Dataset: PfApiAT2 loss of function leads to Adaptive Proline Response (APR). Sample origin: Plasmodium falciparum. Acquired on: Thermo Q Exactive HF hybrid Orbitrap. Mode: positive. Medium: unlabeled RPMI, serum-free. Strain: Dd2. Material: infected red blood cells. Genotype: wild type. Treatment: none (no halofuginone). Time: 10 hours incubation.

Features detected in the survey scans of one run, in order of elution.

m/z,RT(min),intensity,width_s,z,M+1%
150.013,7.83,2.9e5,2,-,-
141.958,7.83,2.5e5,1,-,-
102.128,7.83,2.6e6,4,-,-
301.094,7.83,4.0e5,4,1,16
144.982,7.84,9.6e5,10,1,5
158.922,7.84,9.3e5,10,-,-
235.092,7.84,4.5e5,3,1,13
186.228,7.84,3.4e5,15,-,-
205.118,7.84,3.2e5,3,-,-
150.112,7.85,1.1e6,4,1,9
188.068,7.85,4.8e5,4,1,9
214.079,7.85,2.8e5,17,-,-
293.053,7.85,3.9e5,4,-,-
164.128,7.85,1.8e6,4,1,10
212.842,7.85,4.8e5,4,-,-
146.980,7.85,4.4e5,10,-,-
104.107,7.86,1.2e6,10,-,-
510.391,7.86,6.6e5,3,1,34
196.868,7.86,6.2e5,5,-,-
548.348,7.86,5.9e5,4,1,31
123.055,7.87,3.5e6,5,1,8
251.019,7.87,3.6e5,4,-,-
496.339,7.87,9.7e5,4,1,27
174.886,7.87,3.8e5,4,-,-
235.045,7.87,3.4e5,3,-,-
175.107,7.88,3.4e6,3,1,9
534.295,7.88,1.3e6,4,1,23
72.081,7.88,9.0e5,5,1,5
83.060,7.88,4.9e5,12,-,-
197.089,7.88,3.8e5,3,-,-
158.912,7.88,2.5e5,5,-,-
146.165,7.88,9.5e5,2,-,-
142.938,7.88,2.8e5,7,-,-
180.894,7.89,4.9e5,6,-,-
102.128,7.89,2.7e6,4,1,8
146.165,7.89,1.0e6,2,-,-
386.025,7.90,7.4e5,6,-,-
508.376,7.90,6.9e5,4,1,29
131.162,7.90,4.2e5,14,-,-
184.090,7.90,3.4e5,4,1,11
